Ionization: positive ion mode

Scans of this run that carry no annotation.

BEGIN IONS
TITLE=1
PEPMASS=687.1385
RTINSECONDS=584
87.042 9
117.089 17
134.964 4
175.132 5
186.124 4
199.119 7
211.095 5
244.158 5
267.183 7
273.189 6
302.207 5
331.227 4
345.230 6
351.721 5
380.231 5
409.261 4
438.770 5
449.285 4
463.811 4
505.318 5
525.856 4
554.368 7
574.858 9
604.565 4
619.402 5
662.553 5
683.528 5
685.432 6
685.468 5
685.559 14
687.132 100
END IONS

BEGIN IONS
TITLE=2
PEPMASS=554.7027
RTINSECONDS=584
81.027 4
115.108 7
150.968 4
160.975 6
161.010 4
185.133 4
189.008 7
191.020 4
209.034 7
214.150 7
247.045 9
249.045 5
263.036 4
289.093 4
305.083 3
307.096 4
330.665 3
331.216 4
427.302 4
447.296 5
484.278 6
486.669 4
515.312 4
543.568 3
549.859 4
550.744 5
550.817 3
551.046 26
551.379 100
551.715 57
552.047 19
552.106 4
552.397 9
552.707 3
554.694 38
END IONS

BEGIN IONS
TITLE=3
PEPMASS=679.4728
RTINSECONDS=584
81.031 35
99.076 44
117.091 100
166.130 31
169.088 41
175.131 96
185.131 32
197.219 30
217.122 47
228.815 52
243.132 36
267.177 34
302.208 31
313.166 40
325.222 31
345.235 36
351.229 31
379.241 36
380.253 52
387.239 49
407.303 33
409.265 63
409.753 47
438.793 60
449.016 48
466.292 33
466.816 34
467.323 36
525.344 55
529.270 32
554.387 51
574.389 34
621.436 47
677.116 71
677.459 76
679.465 56
END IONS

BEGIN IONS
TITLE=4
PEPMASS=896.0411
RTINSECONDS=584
814.572 100
815.074 82
815.574 39
816.078 13
816.582 2
894.017 2
END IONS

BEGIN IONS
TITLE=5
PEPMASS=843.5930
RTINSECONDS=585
99.077 1
101.071 1
115.107 2
129.094 1
173.151 1
214.157 2
271.148 1
359.743 1
485.343 1
573.423 1
746.714 1
750.825 1
757.017 1
801.752 1
814.245 1
814.574 27
815.077 25
815.246 1
815.571 12
816.082 3
816.581 2
829.465 1
833.124 1
835.663 1
840.590 2
841.111 5
841.617 8
843.591 100
END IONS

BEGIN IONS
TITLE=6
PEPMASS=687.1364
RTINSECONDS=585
80.944 4
117.092 7
139.070 4
142.164 4
186.125 4
191.903 4
195.802 4
273.173 4
301.220 4
331.233 5
340.199 6
363.910 4
380.750 4
403.236 5
506.320 4
583.394 5
603.936 4
612.162 4
648.221 4
665.463 4
683.622 5
684.192 4
684.412 5
684.820 7
685.143 7
685.343 4
685.439 12
685.548 6
685.586 6
687.131 100
END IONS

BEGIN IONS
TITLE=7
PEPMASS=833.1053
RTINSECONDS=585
81.030 17
99.079 15
101.097 8
115.110 75
117.089 17
173.154 100
174.153 13
175.132 12
185.134 12
214.155 36
231.196 29
233.172 20
243.177 67
272.199 52
272.698 29
291.222 8
301.216 39
330.246 17
330.737 11
359.265 12
388.277 11
389.252 8
389.287 8
429.279 8
545.367 12
562.906 8
601.428 9
619.419 8
780.190 10
803.586 9
829.075 23
829.576 19
830.074 18
END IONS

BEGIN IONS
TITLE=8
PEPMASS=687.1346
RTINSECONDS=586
99.078 2
108.086 4
115.119 2
117.094 3
175.130 5
194.118 2
206.141 2
215.155 4
233.174 2
244.159 3
267.176 5
272.192 2
302.208 3
306.213 2
331.222 2
389.249 2
408.759 4
409.262 2
438.290 2
447.293 3
487.366 2
519.006 2
621.416 2
677.987 2
679.468 3
682.979 2
684.473 4
685.144 5
685.434 4
685.488 6
685.554 3
687.134 100
END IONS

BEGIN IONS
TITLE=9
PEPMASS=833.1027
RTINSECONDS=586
81.028 17
101.095 15
115.075 8
115.111 52
116.114 8
117.089 14
173.154 99
174.154 10
175.136 9
185.134 64
214.155 100
231.196 30
233.175 15
243.177 63
272.194 40
272.700 16
289.235 22
301.217 33
302.721 9
311.218 12
330.239 28
330.743 7
359.247 7
369.255 11
371.242 11
389.250 9
427.297 9
485.338 8
504.371 9
505.339 7
803.568 10
804.087 8
828.572 8
829.076 16
829.559 8
829.597 17
END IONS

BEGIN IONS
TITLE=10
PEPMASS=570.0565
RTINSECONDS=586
117.960 5
121.064 4
174.016 4
179.063 4
193.112 6
196.000 4
203.028 4
213.118 5
217.103 4
231.121 6
232.123 4
251.084 4
261.131 7
266.854 4
267.112 4
293.090 4
308.302 5
310.327 4
316.915 4
325.139 5
371.240 5
405.011 4
427.308 4
435.109 4
442.199 5
489.344 4
524.418 6
551.373 4
556.920 5
565.505 6
567.239 4
568.360 4
570.060 100
END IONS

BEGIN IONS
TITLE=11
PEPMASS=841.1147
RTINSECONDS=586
101.070 7
115.110 8
156.074 9
173.152 19
214.154 15
272.697 9
297.960 8
327.208 8
439.266 7
613.526 7
729.084 7
738.528 7
755.525 9
757.054 11
781.830 7
786.528 9
791.056 7
797.789 8
814.571 100
815.081 97
815.576 51
816.067 26
816.606 14
837.591 7
837.914 10
839.126 10
841.116 53
END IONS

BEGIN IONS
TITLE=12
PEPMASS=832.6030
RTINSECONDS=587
81.028 29
101.093 19
115.111 95
117.087 34
173.081 9
173.154 100
174.160 18
175.132 17
185.133 57
214.154 80
215.156 10
231.198 38
232.196 7
233.174 32
243.176 79
272.199 55
272.701 18
289.239 17
301.217 50
301.714 16
313.196 7
330.238 27
359.260 24
371.241 12
388.277 8
407.304 8
486.347 8
545.363 7
717.508 7
803.577 7
828.563 21
828.899 9
829.075 41
829.562 11
830.075 15
830.563 7
END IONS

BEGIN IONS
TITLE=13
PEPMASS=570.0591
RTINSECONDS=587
81.031 6
123.036 3
137.099 3
190.904 3
195.123 3
209.116 3
215.148 3
266.851 4
283.293 3
284.101 4
330.236 4
330.751 3
343.968 3
389.196 4
437.797 3
456.776 3
525.357 3
526.404 3
535.281 4
550.744 3
567.293 4
570.057 100
END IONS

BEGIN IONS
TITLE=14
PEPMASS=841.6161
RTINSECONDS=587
81.029 8
115.108 17
173.153 12
214.154 7
369.255 11
756.518 8
757.535 8
777.736 6
803.031 7
813.611 7
814.572 76
815.077 83
815.571 34
816.071 18
820.493 7
837.670 9
839.578 9
839.626 10
840.088 10
841.618 100
END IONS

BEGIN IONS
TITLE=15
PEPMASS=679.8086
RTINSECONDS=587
81.067 25
115.073 32
117.090 68
184.968 33
227.813 29
233.183 37
248.025 28
273.186 37
279.998 25
302.209 66
351.185 35
363.917 33
371.242 29
380.240 28
390.254 28
409.262 70
438.291 35
447.294 66
467.319 45
467.810 59
496.833 34
525.357 53
546.845 27
554.374 36
563.388 45
583.390 26
611.932 26
612.419 44
621.414 28
673.198 25
676.137 27
676.449 28
676.799 61
677.385 25
677.432 42
677.479 100
END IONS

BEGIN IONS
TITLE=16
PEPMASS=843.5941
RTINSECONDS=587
173.156 1
301.221 1
814.571 2
815.072 2
815.576 1
840.591 1
841.115 6
841.618 9
843.593 100
END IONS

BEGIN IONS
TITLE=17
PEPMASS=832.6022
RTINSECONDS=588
81.028 12
101.094 12
115.110 58
117.088 23
157.121 7
159.136 7
173.153 77
174.156 17
175.132 11
185.136 45
214.155 100
215.159 10
231.195 36
233.176 25
243.175 98
272.196 49
272.699 15
289.233 9
291.215 10
301.218 44
301.717 15
328.263 6
330.237 12
347.283 6
359.264 7
369.268 8
371.239 7
388.276 8
429.283 13
445.310 7
559.370 8
659.481 11
828.235 6
828.573 31
829.067 25
829.576 21
END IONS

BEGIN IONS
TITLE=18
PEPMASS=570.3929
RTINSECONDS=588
103.011 2
115.106 4
174.154 3
194.113 2
195.100 2
209.033 2
231.124 2
247.171 2
254.146 2
307.118 3
373.213 2
504.813 2
523.923 2
542.852 2
546.630 2
552.202 2
553.951 2
567.264 2
570.392 100
END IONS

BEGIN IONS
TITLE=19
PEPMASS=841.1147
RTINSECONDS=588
115.112 15
117.088 7
173.149 14
214.156 9
231.189 7
233.174 7
243.176 8
272.199 5
301.220 7
330.238 14
485.348 8
796.799 7
814.576 38
815.076 21
815.583 11
837.588 7
837.904 7
838.628 7
841.116 100
END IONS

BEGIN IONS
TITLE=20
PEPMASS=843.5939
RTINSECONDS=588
115.112 1
173.152 1
214.156 1
243.177 1
272.199 1
814.574 1
815.074 1
841.117 5
841.617 6
843.594 100
END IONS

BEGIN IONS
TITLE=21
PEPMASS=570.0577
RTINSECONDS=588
123.044 1
173.149 2
191.017 1
207.021 1
209.031 1
243.172 1
247.049 1
267.179 2
306.179 1
350.233 1
429.275 2
503.332 1
507.301 1
515.242 1
538.915 1
561.001 1
562.549 2
566.086 2
570.057 100
END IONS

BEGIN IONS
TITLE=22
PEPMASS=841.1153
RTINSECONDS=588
115.110 13
117.091 11
173.150 12
214.153 5
231.194 9
243.179 6
272.191 8
313.194 5
330.238 8
330.741 5
369.255 6
679.460 5
776.548 4
814.591 7
815.075 14
815.586 6
837.590 5
838.636 5
841.113 100
END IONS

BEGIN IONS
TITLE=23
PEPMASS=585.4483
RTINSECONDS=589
85.101 4
115.968 3
125.055 3
127.016 3
153.052 3
166.090 3
183.049 2
189.006 2
192.079 3
193.083 4
207.018 2
213.045 2
216.981 2
237.004 2
259.120 3
312.996 4
321.140 2
352.949 3
364.142 3
385.033 2
417.168 3
476.006 3
481.364 2
525.311 3
527.157 2
528.272 4
530.405 2
558.014 7
563.567 2
582.153 3
582.401 5
582.900 3
583.400 5
583.916 3
585.445 100
END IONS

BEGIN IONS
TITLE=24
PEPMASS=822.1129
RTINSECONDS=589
99.081 15
101.093 25
115.072 12
115.110 61
117.089 100
118.095 7
173.113 6
173.152 53
174.153 25
175.132 66
224.169 10
231.160 6
231.194 44
233.175 35
243.174 9
289.243 10
291.214 24
307.107 7
347.283 8
348.279 6
349.257 10
350.261 6
407.293 11
435.837 6
534.849 6
580.440 6
581.420 9
640.912 7
651.302 6
656.333 10
764.840 8
817.798 6
818.568 11
819.591 8
820.104 6
820.558 6
END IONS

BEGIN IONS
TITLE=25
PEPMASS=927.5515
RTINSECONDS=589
842.583 3
843.593 100
844.094 77
844.595 52
845.093 17
845.596 6
END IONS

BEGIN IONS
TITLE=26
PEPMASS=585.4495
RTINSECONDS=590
123.074 5
125.991 4
159.097 4
165.049 3
167.933 3
177.086 3
181.079 4
191.009 3
195.069 4
195.094 3
209.076 4
229.154 6
231.065 4
233.172 4
246.858 3
247.047 3
249.054 3
250.062 3
253.100 4
260.144 4
266.921 3
270.981 7
284.953 5
307.872 5
384.718 4
396.310 4
416.802 3
526.146 4
529.387 12
551.138 3
558.013 7
582.066 5
582.397 6
582.898 10
583.416 8
585.448 100
END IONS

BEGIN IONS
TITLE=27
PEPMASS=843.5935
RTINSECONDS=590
841.115 6
841.617 6
843.593 100
END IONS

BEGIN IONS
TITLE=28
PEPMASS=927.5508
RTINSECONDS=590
843.595 100
844.096 99
844.597 46
845.100 18
845.602 5
END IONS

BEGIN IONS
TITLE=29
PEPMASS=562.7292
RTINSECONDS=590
81.028 66
115.111 53
117.090 23
173.152 58
175.132 19
185.136 23
209.118 24
214.156 100
231.198 29
237.109 20
243.177 40
247.166 16
272.203 22
272.696 24
282.288 15
301.715 26
330.738 19
369.262 20
370.747 14
379.753 15
408.279 25
429.285 14
430.278 15
445.277 15
495.839 14
END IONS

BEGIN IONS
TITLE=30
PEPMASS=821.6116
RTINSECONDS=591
99.078 4
101.095 18
115.073 10
115.110 81
117.090 100
118.092 6
119.104 4
145.124 3
157.120 6
159.138 9
173.125 5
173.153 87
174.153 19
175.132 67
176.135 7
203.164 11
231.155 4
231.194 31
232.198 9
233.174 35
234.176 8
273.203 3
289.235 4
291.217 20
292.218 7
349.259 16
367.273 4
407.300 8
465.343 8
523.384 5
581.432 4
600.443 3
697.508 3
819.553 4
819.598 7
820.104 4
END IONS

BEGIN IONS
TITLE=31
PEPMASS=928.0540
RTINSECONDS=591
843.594 100
844.094 90
844.597 48
845.098 20
845.595 5
END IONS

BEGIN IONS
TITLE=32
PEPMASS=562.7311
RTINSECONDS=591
81.029 24
101.097 12
115.110 56
116.110 15
117.092 15
173.156 59
185.133 25
193.113 12
207.007 9
214.156 56
237.103 12
243.175 100
247.171 11
272.197 19
273.204 11
301.219 21
301.719 15
330.249 12
331.192 12
359.271 10
371.245 13
379.258 17
437.326 20
544.383 10
END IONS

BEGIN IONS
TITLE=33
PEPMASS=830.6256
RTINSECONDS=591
81.029 21
99.079 7
101.093 10
115.111 64
116.114 5
117.090 29
159.137 5
173.154 94
174.157 12
175.132 12
185.134 42
214.155 100
231.195 32
232.200 6
233.174 16
243.177 93
272.197 63
272.699 22
289.239 14
291.217 5
301.220 34
301.718 11
330.238 18
330.738 9
347.278 5
359.260 9
359.761 5
369.259 6
371.241 6
429.282 9
485.345 7
487.328 8
543.390 5
601.428 5
828.564 8
829.072 6
END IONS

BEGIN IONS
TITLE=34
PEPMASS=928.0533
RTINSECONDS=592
843.595 100
844.096 96
844.596 46
845.096 19
845.602 6
END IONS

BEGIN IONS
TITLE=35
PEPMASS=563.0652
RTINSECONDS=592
81.027 24
115.111 40
117.091 34
173.155 82
185.134 100
185.815 16
214.154 95
231.197 37
233.190 14
243.179 70
247.170 18
266.852 19
272.195 53
301.217 36
301.717 15
327.333 16
330.241 28
341.234 19
344.212 12
408.278 19
408.775 17
437.799 26
445.318 12
486.345 19
503.348 15
561.402 15
END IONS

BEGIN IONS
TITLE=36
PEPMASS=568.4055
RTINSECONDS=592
81.028 49
115.108 43
117.089 65
173.157 45
185.135 96
214.154 100
231.195 41
233.174 41
243.174 56
272.199 38
285.862 73
311.223 45
313.199 50
369.261 48
387.279 48
565.394 42
END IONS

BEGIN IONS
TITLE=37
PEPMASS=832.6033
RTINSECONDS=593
81.028 21
101.095 13
115.110 66
117.090 21
159.136 4
173.154 93
174.157 11
175.132 10
185.134 45
214.155 100
215.157 5
231.196 29
232.200 5
233.175 15
243.176 76
244.177 4
255.154 4
272.198 50
272.699 18
273.195 4
289.237 10
291.216 4
301.219 39
301.720 15
330.239 16
330.739 6
347.278 5
359.260 10
359.762 5
369.263 6
371.239 6
388.281 5
427.302 4
429.279 7
487.325 5
543.386 4
END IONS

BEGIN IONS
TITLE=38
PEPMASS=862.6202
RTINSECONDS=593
99.076 8
101.095 8
115.110 72
117.090 26
173.153 100
174.160 12
175.127 10
214.138 9
231.197 30
233.173 10
243.175 48
270.222 8
272.194 32
272.705 8
273.212 7
301.220 25
330.238 20
330.743 8
331.244 12
347.276 8
347.294 8
359.257 11
371.249 9
418.321 7
429.290 11
503.354 7
505.362 8
603.421 7
686.467 7
737.500 11
819.811 7
833.104 8
853.594 9
END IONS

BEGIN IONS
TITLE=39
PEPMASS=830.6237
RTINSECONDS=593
81.029 22
101.094 18
115.110 71
117.089 25
173.154 100
174.157 15
175.133 8
185.134 39
214.155 97
231.195 32
232.201 5
233.176 13
243.176 82
255.156 6
272.197 54
272.698 16
289.237 11
301.218 38
301.719 9
311.217 5
330.241 21
330.739 6
347.280 6
359.769 6
369.260 7
371.238 9
387.271 6
427.305 6
429.285 13
445.315 8
485.346 8
487.325 6
503.353 5
543.391 6
561.401 5
828.565 6
END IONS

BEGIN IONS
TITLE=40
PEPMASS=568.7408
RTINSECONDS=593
81.027 40
115.112 100
173.152 57
174.113 34
185.131 34
193.109 87
214.155 54
231.122 37
231.195 32
261.136 37
272.197 75
305.876 34
563.387 35
END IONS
